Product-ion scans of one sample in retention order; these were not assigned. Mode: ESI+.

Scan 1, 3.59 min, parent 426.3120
top [> 60 %]: [370.251]
high [25–60 %]: [314.189]
mid [5–25 %]: [426.313,299.164,355.226,243.101,258.124]

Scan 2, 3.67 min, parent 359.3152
top [> 60 %]: [341.308]
high [25–60 %]: [267.268]
mid [5–25 %]: [57.075,256.965,342.095,299.009,285.281,81.070,326.970,257.963]

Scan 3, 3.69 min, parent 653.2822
top [> 60 %]: [653.283]
high [25–60 %]: [597.221]
mid [5–25 %]: [541.156]
low [≤ 5 %]: [409.065,329.098,353.001,485.099,385.160]

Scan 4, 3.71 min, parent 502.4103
top [> 60 %]: [467.370,502.407,229.144,313.278]
mid [5–25 %]: [155.106,239.248,308.201,109.102]
low [≤ 5 %]: [484.396]

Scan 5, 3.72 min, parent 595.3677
top [> 60 %]: [195.035,401.193]
high [25–60 %]: [595.374]
mid [5–25 %]: [116.968,535.203]
low [≤ 5 %]: [326.969]

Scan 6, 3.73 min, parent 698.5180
top [> 60 %]: [698.522,663.487]
high [25–60 %]: [399.236]
mid [5–25 %]: [493.390,638.312,557.423,491.375,509.381,613.496,227.128]

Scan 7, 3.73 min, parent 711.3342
top [> 60 %]: [517.350]
mid [5–25 %]: [711.329,600.039,538.010,651.364,135.062,538.031,517.400]
low [≤ 5 %]: [136.066,676.126]

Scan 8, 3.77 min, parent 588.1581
top [> 60 %]: [477.053]
high [25–60 %]: [326.966,135.063,415.038,588.158]
mid [5–25 %]: [493.082,481.081,465.052,403.034,388.984]

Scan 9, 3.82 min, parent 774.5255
top [> 60 %]: [774.531]
mid [5–25 %]: [615.499,756.518]
low [≤ 5 %]: [184.074,633.500,738.502,716.510,493.395,656.438,756.560]

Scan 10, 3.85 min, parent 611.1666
top [> 60 %]: [355.071,371.102]
high [25–60 %]: [341.019,266.999]
mid [5–25 %]: [223.065,281.054,445.116,429.091,221.087,445.138]

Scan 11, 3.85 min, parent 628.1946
top [> 60 %]: [355.070,371.101]
high [25–60 %]: [223.063,445.120,628.195,281.051,341.018]
mid [5–25 %]: [266.999,429.089,297.083]

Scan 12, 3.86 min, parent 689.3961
top [> 60 %]: [195.037]
mid [5–25 %]: [196.046,195.058,654.114,654.132,342.110,116.969]
low [≤ 5 %]: [223.067]

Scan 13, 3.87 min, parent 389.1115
top [> 60 %]: [195.036]
high [25–60 %]: [116.969]
mid [5–25 %]: [371.054,134.978]

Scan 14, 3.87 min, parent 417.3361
top [> 60 %]: [417.342]
high [25–60 %]: [116.970,400.346,357.072,331.301]
mid [5–25 %]: [382.325,400.336,341.018,334.224,163.115]

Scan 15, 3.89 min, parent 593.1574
top [> 60 %]: [355.070]
mid [5–25 %]: [593.158,281.054,267.001,577.129,371.095,221.087,415.032,355.102]
low [≤ 5 %]: [147.069]

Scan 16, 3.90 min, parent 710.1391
top [> 60 %]: [537.018]
high [25–60 %]: [599.037,650.111,693.103,615.068,135.062]
mid [5–25 %]: [599.012,710.134,675.100,462.983]

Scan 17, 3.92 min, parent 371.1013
top [> 60 %]: [355.070,266.999]
high [25–60 %]: [195.036,371.102,116.969]
mid [5–25 %]: [73.049,329.009,281.052,250.969,310.995]

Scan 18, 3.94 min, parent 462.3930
top [> 60 %]: [462.392,445.368]
high [25–60 %]: [156.065,403.356,444.384,427.358]
mid [5–25 %]: [165.091,418.336,139.039,402.339]

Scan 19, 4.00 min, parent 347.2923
top [> 60 %]: [347.291]
mid [5–25 %]: [347.236,347.213]
low [≤ 5 %]: [347.179]

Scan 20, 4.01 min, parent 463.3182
top [> 60 %]: [463.319]
high [25–60 %]: [445.387]
mid [5–25 %]: [156.068,166.089,157.070,428.347,403.120]
low [≤ 5 %]: [139.038,203.102,445.411]

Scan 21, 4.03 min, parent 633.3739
top [> 60 %]: [195.035,571.183,633.380]
mid [5–25 %]: [615.227,375.091,283.055,373.094,269.998,268.993,358.065]

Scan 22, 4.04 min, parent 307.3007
top [> 60 %]: [224.115,224.175]
high [25–60 %]: [113.072,222.166,195.038,164.042,149.141]
mid [5–25 %]: [69.075,121.101,219.213]

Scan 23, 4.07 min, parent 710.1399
top [> 60 %]: [537.017,599.036,710.141]
high [25–60 %]: [135.063]
mid [5–25 %]: [197.078,675.111,693.111,615.074,525.018,587.034]

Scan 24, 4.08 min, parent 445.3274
top [> 60 %]: [428.367,445.327]
high [25–60 %]: [410.335,427.352,341.017,429.088]
mid [5–25 %]: [165.089,340.295,385.309,355.067]

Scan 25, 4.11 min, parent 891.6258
top [> 60 %]: [891.621]
mid [5–25 %]: [874.625,873.623]
low [≤ 5 %]: [773.484,563.400,554.341,873.266,856.589,856.635,873.687]

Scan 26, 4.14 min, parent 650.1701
top [> 60 %]: [477.052,650.174,135.063,539.069]
high [25–60 %]: [555.101,388.983,326.967,197.078]
mid [5–25 %]: [539.021,615.094]

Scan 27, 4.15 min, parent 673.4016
top [> 60 %]: [195.035]
high [25–60 %]: [673.400]
mid [5–25 %]: [116.968]

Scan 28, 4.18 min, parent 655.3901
top [> 60 %]: [195.036]
high [25–60 %]: [638.310,655.389]
mid [5–25 %]: [582.254,116.968,620.186]
low [≤ 5 %]: [599.253,526.148]

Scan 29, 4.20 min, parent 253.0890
top [> 60 %]: [195.036,116.969]
high [25–60 %]: [59.064]
mid [5–25 %]: [253.090,134.979]

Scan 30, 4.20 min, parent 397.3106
top [> 60 %]: [397.315]
high [25–60 %]: [151.148,245.158]
mid [5–25 %]: [379.333,339.270,327.229,133.100,315.230,149.021,173.129]

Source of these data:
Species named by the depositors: Homo sapiens/Rattus norvegicus
Sample: method: QTOF positive mode
Data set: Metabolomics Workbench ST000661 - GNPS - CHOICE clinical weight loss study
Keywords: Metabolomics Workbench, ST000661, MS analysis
